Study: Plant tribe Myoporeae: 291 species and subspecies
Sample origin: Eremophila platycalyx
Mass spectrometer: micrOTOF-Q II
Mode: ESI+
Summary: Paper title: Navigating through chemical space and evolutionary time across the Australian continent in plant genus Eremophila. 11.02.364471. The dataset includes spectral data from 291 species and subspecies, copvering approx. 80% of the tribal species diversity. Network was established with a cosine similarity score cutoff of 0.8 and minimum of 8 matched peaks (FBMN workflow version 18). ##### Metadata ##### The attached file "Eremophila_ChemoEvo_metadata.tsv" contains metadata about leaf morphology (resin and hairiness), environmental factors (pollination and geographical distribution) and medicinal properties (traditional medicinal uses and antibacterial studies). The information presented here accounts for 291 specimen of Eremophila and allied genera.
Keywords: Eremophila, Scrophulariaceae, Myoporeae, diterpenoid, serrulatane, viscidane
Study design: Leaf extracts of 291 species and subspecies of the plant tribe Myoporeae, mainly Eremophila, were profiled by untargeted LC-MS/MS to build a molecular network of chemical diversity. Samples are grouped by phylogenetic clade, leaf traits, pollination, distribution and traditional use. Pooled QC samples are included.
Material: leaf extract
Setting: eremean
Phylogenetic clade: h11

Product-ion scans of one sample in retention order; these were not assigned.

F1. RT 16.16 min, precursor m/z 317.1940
(69.0713,1055)
(81.0689,2090)
(83.0854,794)
(91.0539,5488)
(92.0560,1407)
(93.0653,734)
(95.0869,754)
(97.0621,613)
(105.0704,4312)
(109.0989,704)
(117.0697,10000)
(118.0735,884)
(119.0490,3547)
(120.0504,1116)
(129.0691,1186)
(131.0824,3186)
(133.0637,4954)
(143.0798,1025)
(145.0625,1598)
(159.0845,583)
(159.1117,784)
(160.0867,673)
(169.1039,945)
(183.1159,1055)
(205.0853,1407)
(211.1067,774)
(277.0953,593)
(281.1962,834)

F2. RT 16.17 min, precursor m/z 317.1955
(69.0666,856)
(81.0677,668)
(83.0846,611)
(91.0537,8706)
(92.0571,1035)
(93.0687,693)
(95.0866,709)
(99.0849,595)
(105.0689,3887)
(117.0680,10000)
(118.0735,758)
(119.0503,3774)
(119.0893,799)
(131.0843,2925)
(133.0649,3660)
(135.0786,725)
(143.0858,799)
(145.0653,1230)
(145.1022,945)
(147.0804,562)
(155.0822,775)
(157.1016,562)
(161.1369,611)
(169.0873,595)
(183.1166,652)
(185.0930,554)
(205.0849,1182)
(257.1731,595)

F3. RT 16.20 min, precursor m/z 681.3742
(203.0718,331)
(221.0798,234)
(239.1055,181)
(241.1269,118)
(245.1134,119)
(257.1158,1653)
(258.1161,455)
(295.1639,280)
(297.1841,925)
(313.1787,3269)
(314.1792,836)
(315.1928,6455)
(316.1957,1179)
(331.1880,10000)
(332.1910,1926)
(333.1985,303)
(349.1985,1187)
(350.2043,310)
(609.3458,134)
(609.4084,120)
(627.3648,254)
(645.3774,489)
(646.3722,411)
(663.3875,6128)
(664.3900,2776)
(664.5625,163)
(665.3834,576)
(665.5328,130)

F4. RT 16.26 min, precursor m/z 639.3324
(85.0670,1022)
(97.1008,1598)
(161.0583,1427)
(175.0726,1256)
(177.0899,927)
(197.1329,2512)
(215.1430,3684)
(231.1323,1470)
(241.1234,1448)
(241.2001,1086)
(242.1963,980)
(243.1356,5601)
(259.1320,1470)
(261.1613,1438)
(269.1923,2695)
(271.1354,6040)
(272.1353,1725)
(287.1985,10000)
(288.2079,1853)
(289.1425,7393)
(290.1381,2194)
(297.1839,9341)
(298.1835,1097)
(307.1524,2279)
(315.1919,9722)
(316.2023,2876)
(333.2101,4111)
(334.2001,969)

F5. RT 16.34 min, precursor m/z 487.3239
(109.1046,621)
(137.1445,957)
(163.1446,703)
(173.1237,529)
(175.1398,865)
(187.1494,794)
(221.1582,652)
(273.1879,682)
(274.1759,652)
(285.2062,570)
(287.2204,855)
(363.3346,601)
(405.3005,1141)
(423.3199,8735)
(424.3288,2220)
(424.4952,631)
(433.3078,876)
(434.3242,611)
(441.3239,2036)
(442.3166,927)
(442.3675,580)
(451.3154,1181)
(467.3076,764)
(468.2976,1252)
(469.3282,10000)
(470.3292,3127)
(471.3420,693)
(485.3253,1691)

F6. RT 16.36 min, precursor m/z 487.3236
(95.0823,601)
(109.1045,1052)
(137.1376,601)
(161.1316,591)
(175.1463,932)
(187.1462,1132)
(189.1621,721)
(189.1893,681)
(203.1923,561)
(215.1904,571)
(252.1756,541)
(271.2021,801)
(377.3179,1283)
(405.3077,1193)
(423.3209,6611)
(423.4121,932)
(424.3223,2395)
(433.3129,1193)
(441.3324,2234)
(442.3402,581)
(451.3032,771)
(451.3522,601)
(467.3171,641)
(468.3227,1002)
(469.3290,10000)
(470.3339,3396)
(471.3383,892)
(485.3084,541)

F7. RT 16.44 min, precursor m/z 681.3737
(109.0964,168)
(201.0893,130)
(203.0705,248)
(215.1307,160)
(257.1174,1072)
(258.1181,374)
(295.1622,272)
(297.1786,514)
(313.1780,2347)
(314.1783,603)
(315.1938,10000)
(316.1956,1830)
(317.2016,283)
(331.1898,6089)
(332.1946,1270)
(333.2003,560)
(341.2478,171)
(349.1968,1201)
(350.2015,387)
(610.3594,184)
(627.3757,203)
(645.3661,661)
(646.3742,315)
(646.4808,184)
(663.3882,7490)
(664.3896,3813)
(665.3890,756)
(666.4024,132)

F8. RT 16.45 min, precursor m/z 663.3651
(67.0650,494)
(109.0994,877)
(203.0746,1046)
(244.1308,361)
(257.1162,1172)
(285.1841,612)
(287.1253,464)
(295.1662,560)
(297.2044,648)
(299.2169,368)
(313.1776,2034)
(314.1890,479)
(315.1976,10000)
(316.1969,2542)
(331.1858,3743)
(332.1932,914)
(333.2048,368)

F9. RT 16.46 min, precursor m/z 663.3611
(69.0689,297)
(203.0663,643)
(229.1147,399)
(231.0757,315)
(257.1204,952)
(285.1730,422)
(305.1546,387)
(313.1745,1855)
(314.1826,845)
(315.1917,10000)
(316.1981,2201)
(317.2016,494)
(331.1827,3225)
(332.1846,315)
(333.2010,494)
(627.4261,321)
(647.4240,327)

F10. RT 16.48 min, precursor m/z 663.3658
(171.1257,384)
(203.0850,520)
(239.1773,448)
(245.1491,377)
(257.1158,704)
(257.2622,448)
(258.1189,427)
(275.1301,377)
(287.1976,591)
(295.2085,392)
(297.1842,975)
(313.1812,1758)
(313.2664,356)
(315.1940,10000)
(316.1938,2220)
(317.2009,406)
(317.2452,392)
(331.1900,2441)
(332.1866,1531)
(453.9819,399)

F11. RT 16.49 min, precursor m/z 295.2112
(67.0540,6851)
(69.0704,3345)
(71.0485,1198)
(79.0531,5068)
(81.0329,10000)
(81.0711,5029)
(82.0422,928)
(83.0493,3020)
(85.0598,971)
(91.0524,2277)
(93.0707,3074)
(95.0498,4941)
(95.0870,3140)
(97.1011,1359)
(105.0701,2847)
(107.0853,2739)
(109.1007,2903)
(111.0830,1111)
(119.0861,1844)
(121.1041,1025)
(123.1141,992)
(125.0971,928)
(133.1027,2793)
(151.1125,5576)
(161.1315,2610)
(165.1278,2277)
(179.1454,1564)
(277.2147,1575)

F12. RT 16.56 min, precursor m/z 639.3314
(109.0953,721)
(113.1383,605)
(129.0726,1011)
(131.0895,944)
(175.0733,1599)
(176.0930,845)
(187.0828,605)
(203.1037,638)
(205.0834,1011)
(205.1195,1772)
(213.1295,679)
(219.1309,737)
(231.1342,1881)
(241.1214,1052)
(241.1945,1656)
(242.1172,721)
(259.1284,1807)
(263.1277,787)
(269.1899,1492)
(277.1446,1309)
(287.2029,6470)
(288.2074,1656)
(297.1842,4963)
(298.1814,1508)
(315.1922,10000)
(316.1911,2336)
(333.2046,5752)
(334.2166,1591)

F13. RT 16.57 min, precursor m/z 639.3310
(69.0681,1140)
(95.0827,958)
(111.1180,677)
(129.0686,970)
(149.0584,586)
(163.0758,789)
(175.0762,2294)
(203.0637,619)
(205.1167,1016)
(215.1145,619)
(223.0922,606)
(231.1390,2189)
(232.1310,619)
(241.1244,958)
(241.1945,1824)
(259.1350,717)
(269.1899,2333)
(277.1435,756)
(287.1978,8618)
(288.2085,1753)
(289.1422,697)
(297.1813,7290)
(298.1957,651)
(315.1924,10000)
(316.1964,2339)
(317.2016,704)
(333.2033,7349)
(334.2152,1733)

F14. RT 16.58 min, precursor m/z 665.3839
(109.1006,912)
(175.0742,959)
(183.1195,856)
(185.1279,745)
(187.0788,1033)
(189.0887,819)
(205.0825,707)
(231.1382,2617)
(233.1185,707)
(241.1238,1043)
(241.1935,1881)
(242.1958,829)
(259.1344,2012)
(269.1891,1918)
(270.2025,838)
(277.1455,810)
(287.1985,8594)
(288.1960,1964)
(297.1853,6396)
(298.1917,1312)
(299.1870,1471)
(313.1939,810)
(315.1959,10000)
(316.1974,3892)
(331.1948,792)
(333.2030,4441)
(334.2116,1489)
(663.3926,875)

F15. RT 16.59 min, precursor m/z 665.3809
(97.0976,793)
(111.1215,981)
(175.0764,1100)
(187.0708,964)
(203.0652,853)
(203.1070,870)
(205.1172,1724)
(219.0957,793)
(229.1161,1246)
(231.1387,1442)
(241.1291,922)
(241.1942,2671)
(249.1204,845)
(251.1670,717)
(259.1494,870)
(269.1929,1929)
(287.1976,10000)
(288.1983,2023)
(289.2139,734)
(297.1827,4863)
(298.1824,2107)
(313.1738,939)
(315.1928,9204)
(316.1971,1416)
(331.1751,734)
(332.1963,939)
(333.1956,4080)
(334.2018,1527)

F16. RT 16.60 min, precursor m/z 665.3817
(175.0741,847)
(185.1306,796)
(187.0743,592)
(205.1210,657)
(209.0656,782)
(215.1064,606)
(217.1180,570)
(231.1367,1030)
(232.1410,709)
(241.1348,1351)
(241.1978,1672)
(247.1317,760)
(257.1242,643)
(259.1270,767)
(269.1914,928)
(277.1379,570)
(287.2005,6719)
(287.3121,570)
(288.1976,2455)
(289.2093,796)
(297.1845,4236)
(298.1906,1571)
(315.1961,10000)
(316.2033,1351)
(331.2001,898)
(333.2036,4390)
(334.2151,994)
(663.4036,869)

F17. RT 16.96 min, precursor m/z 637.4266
(96.1040,612)
(105.0722,882)
(109.0987,519)
(119.0888,519)
(143.0830,633)
(149.0956,934)
(149.1311,560)
(161.1328,674)
(163.1490,519)
(176.1460,508)
(189.0852,519)
(189.1710,706)
(199.1486,830)
(207.1633,872)
(213.1712,633)
(217.1627,1183)
(245.2243,1400)
(246.2574,519)
(255.2090,2769)
(257.1241,726)
(273.2222,4004)
(274.2189,1245)
(301.2162,10000)
(302.2185,2698)
(304.2690,540)
(305.1498,529)
(319.2253,4160)
(320.2271,1732)

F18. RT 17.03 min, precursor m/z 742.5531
(229.1751,8932)
(301.2075,10000)

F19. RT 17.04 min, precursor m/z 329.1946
(69.0692,10000)
(81.0696,2577)
(93.0741,2062)
(95.0854,1505)
(101.0615,1794)
(105.0311,1794)
(117.0702,2494)
(129.0686,2741)
(130.0734,2556)
(131.0488,4205)
(131.0849,3813)
(132.0532,1608)
(142.0752,2062)
(143.0874,3071)
(145.0684,1484)
(149.0593,7217)
(155.0954,1505)
(163.0754,5895)
(169.0967,1690)
(171.0798,1484)
(172.0895,1917)
(185.0954,2330)
(199.1113,1732)
(201.1246,1649)
(227.1745,1649)
(245.1136,2309)
(255.1725,3175)
(297.1898,2515)

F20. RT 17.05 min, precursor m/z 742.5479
(262.1794,6048)
(504.4051,8514)
(661.4248,6786)
(724.5607,10000)

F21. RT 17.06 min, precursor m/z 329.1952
(69.0696,10000)
(81.0700,3722)
(91.0535,2012)
(95.0849,1723)
(105.0316,2874)
(105.0724,2353)
(117.0668,2176)
(128.0593,1546)
(129.0656,2066)
(130.0746,3188)
(131.0480,6130)
(131.0860,6717)
(142.0772,2764)
(143.0836,5282)
(144.0936,1574)
(145.0630,2544)
(145.0984,2380)
(149.0606,8414)
(157.0636,2818)
(157.0953,1751)
(159.0855,1928)
(159.1126,1560)
(163.0745,9797)
(171.0801,3856)
(172.0861,1902)
(175.0718,3132)
(219.0995,3010)
(297.1856,3722)

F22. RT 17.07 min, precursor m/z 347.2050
(69.0689,1375)
(95.0858,366)
(97.0648,294)
(105.0701,527)
(117.0694,1591)
(131.0513,291)
(131.0854,684)
(135.0431,342)
(143.0820,298)
(149.0605,1663)
(150.0564,284)
(157.0639,390)
(161.0570,1307)
(162.0577,248)
(163.0766,2091)
(175.0733,594)
(183.1139,241)
(189.0852,301)
(203.0685,811)
(213.0947,320)
(217.0860,1620)
(219.1262,253)
(231.1365,248)
(255.1778,383)
(297.1854,905)
(315.1932,253)
(329.2104,10000)
(330.2146,2155)

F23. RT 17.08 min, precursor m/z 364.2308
(59.0527,486)
(117.0716,818)
(131.0836,835)
(149.0599,724)
(161.0557,698)
(163.0745,639)
(175.0732,554)
(199.0886,503)
(203.0745,911)
(217.0807,1456)
(219.0783,443)
(228.1549,443)
(237.2130,494)
(287.1646,426)
(297.1815,937)
(301.2391,562)
(329.2092,10000)
(330.2160,3765)
(330.3822,673)
(347.2140,1287)

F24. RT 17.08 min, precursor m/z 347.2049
(69.0683,725)
(81.0698,394)
(95.0858,248)
(97.0643,245)
(105.0709,362)
(117.0707,1406)
(131.0483,326)
(131.0860,591)
(135.0456,491)
(143.0860,358)
(145.1008,481)
(149.0580,2032)
(161.0605,862)
(163.0743,1998)
(175.0742,477)
(185.0616,245)
(201.1245,296)
(203.0703,399)
(205.0877,266)
(217.0889,883)
(219.1327,346)
(235.0921,245)
(241.1244,314)
(297.1842,1005)
(298.1926,383)
(329.2097,10000)
(330.2130,2479)
(331.2186,486)

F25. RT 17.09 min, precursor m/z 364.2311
(69.0701,543)
(81.0690,470)
(97.0562,391)
(117.0690,651)
(149.0573,738)
(161.0613,1520)
(163.0765,919)
(164.0780,413)
(175.0717,615)
(176.0852,369)
(191.1228,449)
(217.0851,1534)
(218.0801,369)
(219.0990,449)
(229.1230,369)
(253.1906,355)
(297.1897,955)
(298.1750,601)
(329.2081,10000)
(330.2101,2069)
(347.2246,1107)

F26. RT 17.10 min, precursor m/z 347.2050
(69.0688,971)
(83.0842,328)
(91.0533,505)
(95.0854,361)
(105.0685,746)
(111.1149,290)
(117.0693,1482)
(119.0826,286)
(131.0481,345)
(131.0870,472)
(135.0420,458)
(143.0844,369)
(149.0582,2090)
(161.0575,1046)
(163.0734,2328)
(164.0754,460)
(175.0740,519)
(189.0921,421)
(203.0691,304)
(217.0838,938)
(229.1187,387)
(241.1242,458)
(255.1790,288)
(297.1818,1218)
(298.1846,300)
(329.2092,10000)
(330.2120,2532)
(331.2216,373)

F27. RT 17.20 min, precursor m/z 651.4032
(127.1128,1642)
(143.0843,1001)
(145.0947,721)
(147.1214,801)
(151.0700,521)
(161.1331,710)
(173.1444,641)
(175.0824,710)
(177.0968,741)
(191.1358,551)
(199.1492,760)
(219.1268,671)
(239.1729,821)
(255.2082,2433)
(273.2250,1241)
(283.2082,731)
(301.2152,3464)
(302.2172,1091)
(313.1671,601)
(315.1959,10000)
(316.1992,2021)
(319.2697,591)
(336.3101,540)
(615.3876,1121)
(615.4578,691)
(633.4108,5757)
(634.4047,2573)
(635.4314,991)

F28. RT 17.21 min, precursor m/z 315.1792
(69.0682,10000)
(81.0679,3572)
(83.0859,1864)
(91.0572,1895)
(97.0634,2579)
(105.0369,2175)
(105.0687,2827)
(110.1139,1926)
(117.0699,2983)
(118.0721,2019)
(129.0729,4039)
(131.0463,6742)
(132.0510,1709)
(142.0781,1802)
(143.0860,3822)
(144.0892,1895)
(145.1006,5623)
(149.0601,3355)
(157.0643,2175)
(158.0658,1802)
(159.0827,3603)
(171.0806,2579)
(171.1122,2579)
(199.1481,1740)
(205.0894,4318)
(217.0863,2175)
(245.1178,2051)
(273.1445,2175)

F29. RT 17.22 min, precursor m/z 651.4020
(127.1092,1268)
(145.1049,601)
(157.1002,497)
(159.1149,654)
(187.1499,771)
(189.0809,503)
(219.1347,412)
(228.1380,405)
(245.1542,457)
(255.2111,1248)
(256.2117,438)
(273.2208,2209)
(283.2065,1039)
(285.2149,464)
(301.2133,4189)
(301.2720,595)
(302.2118,1046)
(303.2361,425)
(315.1952,10000)
(316.1956,2529)
(319.2378,412)
(331.2107,569)
(333.2004,425)
(615.4041,908)
(616.4120,444)
(633.4117,6953)
(634.4139,3188)
(635.4052,432)

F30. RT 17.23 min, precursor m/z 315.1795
(67.0520,1307)
(69.0697,10000)
(91.0527,2336)
(105.0714,1470)
(117.0696,4200)
(129.0683,2809)
(131.0817,2745)
(133.0623,1340)
(135.0453,3397)
(143.0828,4591)
(144.0978,1698)
(145.0623,1862)
(149.0679,1895)
(157.0614,1814)
(157.0958,1373)
(158.0711,1503)
(159.0798,1634)
(161.0580,1617)
(171.0813,1552)
(185.0951,1781)
(203.0637,2027)
(205.0864,2761)
(206.0925,1503)
(213.0906,1388)
(216.1171,1291)
(231.1052,1388)
(231.1720,1405)
(297.1766,1911)
